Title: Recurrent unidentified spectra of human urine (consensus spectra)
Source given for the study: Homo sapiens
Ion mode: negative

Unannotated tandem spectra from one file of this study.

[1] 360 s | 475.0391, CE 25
Peak m/z,rel. int. [%]
96.959,100
179.056,15
355.089,14
475.038,9
299.006,6

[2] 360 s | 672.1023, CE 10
Peak m/z,rel. int. [%]
212.002,100
425.012,30
291.959,26

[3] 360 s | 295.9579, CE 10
Peak m/z,rel. int. [%]
295.957,100
164.918,1

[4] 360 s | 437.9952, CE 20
Peak m/z,rel. int. [%]
212.002,100
203.002,64
437.994,9
358.068,5

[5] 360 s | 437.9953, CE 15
Peak m/z,rel. int. [%]
212.003,100
203.002,60
437.994,55
358.068,7

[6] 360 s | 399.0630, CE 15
Peak m/z,rel. int. [%]
203.002,100
195.052,4

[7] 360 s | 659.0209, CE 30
Peak m/z,rel. int. [%]
267.960,100
314.972,36
212.002,33
251.010,19
446.009,14
445.001,11
195.052,10
313.964,10
269.021,7
259.040,7
136.923,6
331.922,4

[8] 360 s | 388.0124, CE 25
Peak m/z,rel. int. [%]
212.002,100
153.019,7

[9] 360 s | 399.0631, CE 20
Peak m/z,rel. int. [%]
203.002,100
195.052,7

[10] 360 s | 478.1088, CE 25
Peak m/z,rel. int. [%]
195.052,100
162.023,19
282.048,18
212.002,16
283.932,9
78.986,8
398.974,8
282.116,4

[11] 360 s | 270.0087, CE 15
Peak m/z,rel. int. [%]
226.018,100
270.008,80
212.002,18

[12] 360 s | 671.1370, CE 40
Peak m/z,rel. int. [%]
346.055,100
212.002,46
154.996,40
133.014,10
224.033,8
215.017,8
72.993,7
233.984,7
132.045,7
328.044,7
193.035,6
172.040,5
160.040,5
80.965,5
324.073,4
113.024,4
153.017,4

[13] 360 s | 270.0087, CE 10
Peak m/z,rel. int. [%]
270.008,100
226.018,28
212.002,9

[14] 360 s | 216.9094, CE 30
Peak m/z,rel. int. [%]
96.960,100

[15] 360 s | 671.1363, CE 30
Peak m/z,rel. int. [%]
346.055,100
212.002,15
328.044,7
324.073,7

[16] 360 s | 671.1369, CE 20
Peak m/z,rel. int. [%]
346.055,100
212.002,12
324.073,6

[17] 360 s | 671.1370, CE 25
Peak m/z,rel. int. [%]
346.055,100
212.002,15
324.073,7

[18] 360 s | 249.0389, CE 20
Peak m/z,rel. int. [%]
181.051,100
121.029,58
203.033,22
169.051,11
185.022,9
167.035,6
167.071,4

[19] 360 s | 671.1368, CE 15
Peak m/z,rel. int. [%]
346.055,100
212.002,11
323.980,5
324.073,5

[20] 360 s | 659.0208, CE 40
Peak m/z,rel. int. [%]
251.010,100
267.960,85
212.002,52
136.923,49
269.021,38
313.964,35
195.052,21
314.972,19
331.975,13
266.952,13
80.965,10
259.040,8
79.957,8
383.002,7

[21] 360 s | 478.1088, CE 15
Peak m/z,rel. int. [%]
195.052,100
282.048,68
212.002,17
283.932,11
162.023,7
398.975,4

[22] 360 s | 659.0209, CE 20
Peak m/z,rel. int. [%]
267.960,100
446.009,69
462.958,60
212.002,46
331.922,34
445.001,29
659.019,26
195.052,18
314.972,16
464.045,7
259.040,6
454.039,6
463.040,5
213.005,4

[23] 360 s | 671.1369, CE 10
Peak m/z,rel. int. [%]
346.055,100
671.135,19
212.002,15
323.980,10
324.073,4

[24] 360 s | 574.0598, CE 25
Peak m/z,rel. int. [%]
212.002,100
339.066,56
195.052,10

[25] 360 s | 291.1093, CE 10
Peak m/z,rel. int. [%]
291.109,100
212.002,1

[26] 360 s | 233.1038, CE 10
Peak m/z,rel. int. [%]
233.103,100
215.093,6
102.947,2
162.023,2
131.038,2
153.019,1
163.027,1
164.927,1
188.942,1
160.918,1
146.025,1

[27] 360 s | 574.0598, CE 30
Peak m/z,rel. int. [%]
212.002,100
339.066,70
195.052,25
186.934,5
201.113,5
113.024,4

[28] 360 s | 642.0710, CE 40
Peak m/z,rel. int. [%]
251.010,100
269.021,39
195.052,22
447.070,21
212.002,20
446.062,9
429.059,7
314.972,5

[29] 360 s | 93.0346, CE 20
Peak m/z,rel. int. [%]
93.034,100
65.039,1

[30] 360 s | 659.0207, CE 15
Peak m/z,rel. int. [%]
659.019,100
212.002,39
462.957,35
446.009,24
267.960,16
195.052,12
331.922,10
445.002,9
461.981,6
464.045,5
454.039,5
213.005,4
463.040,3
346.054,3
579.086,2
455.043,2
314.972,2

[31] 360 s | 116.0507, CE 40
Peak m/z,rel. int. [%]
116.050,100
74.025,1

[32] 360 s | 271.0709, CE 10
Peak m/z,rel. int. [%]
271.070,100
203.083,63
225.065,38
212.002,12
213.006,8
203.002,4

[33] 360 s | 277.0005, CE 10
Peak m/z,rel. int. [%]
277.000,100
96.960,67
157.050,9

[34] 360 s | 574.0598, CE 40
Peak m/z,rel. int. [%]
212.002,100
339.066,78
259.109,35
195.052,17
80.965,15
79.957,11
153.067,6
146.025,5

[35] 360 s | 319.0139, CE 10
Peak m/z,rel. int. [%]
319.013,100
206.997,7

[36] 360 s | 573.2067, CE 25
Peak m/z,rel. int. [%]
212.002,100
195.052,84
377.146,35
339.066,31
113.024,14
201.113,11
347.058,10
175.025,8
346.055,7
377.993,5

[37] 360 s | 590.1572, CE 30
Peak m/z,rel. int. [%]
212.002,100
377.992,10
186.934,7
359.982,5

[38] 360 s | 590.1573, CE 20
Peak m/z,rel. int. [%]
212.002,100
377.992,16

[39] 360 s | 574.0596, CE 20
Peak m/z,rel. int. [%]
212.002,100
339.066,40
574.056,9
195.052,7

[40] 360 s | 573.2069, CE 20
Peak m/z,rel. int. [%]
195.052,100
212.002,91
377.146,84
339.066,23
347.058,10
346.055,9
113.024,8
175.025,7
201.113,4

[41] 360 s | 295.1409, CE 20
Peak m/z,rel. int. [%]
295.140,100
164.918,40
203.093,15
129.056,11
111.045,7
91.040,5
250.988,5
227.104,4
194.045,4
98.956,2
195.052,2
264.967,2
212.002,2

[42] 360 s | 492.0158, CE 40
Peak m/z,rel. int. [%]
251.010,100
269.021,39
195.052,32
212.002,25
164.917,13
297.016,9
279.005,7
194.044,6
80.965,4

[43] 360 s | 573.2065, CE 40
Peak m/z,rel. int. [%]
195.053,100
212.002,50
339.066,24
201.113,23
113.024,16
259.109,10
80.965,7
180.029,7
146.025,5
79.957,5
85.029,5

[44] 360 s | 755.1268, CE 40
Peak m/z,rel. int. [%]
212.002,100
195.052,58
80.965,11
79.957,8

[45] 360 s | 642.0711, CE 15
Peak m/z,rel. int. [%]
642.068,100
212.002,40
446.009,39
314.972,11
446.061,5
195.052,3
446.994,3
447.070,2
562.114,2
213.005,2

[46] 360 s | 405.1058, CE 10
Peak m/z,rel. int. [%]
343.105,100
405.105,33
348.084,25
286.083,16
344.108,14
96.960,8

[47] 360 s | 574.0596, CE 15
Peak m/z,rel. int. [%]
212.002,100
574.058,33
339.066,25

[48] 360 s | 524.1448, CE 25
Peak m/z,rel. int. [%]
96.959,100

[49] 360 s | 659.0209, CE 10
Peak m/z,rel. int. [%]
659.018,100
212.002,17
195.053,9
462.964,3
213.005,2
461.980,2
346.054,1
446.006,1

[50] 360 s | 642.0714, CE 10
Peak m/z,rel. int. [%]
642.068,100
212.002,41
446.010,4
195.052,2

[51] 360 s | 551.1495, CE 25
Peak m/z,rel. int. [%]
195.051,100
355.089,13
179.056,13
96.959,10
453.950,7
247.838,5
196.055,4
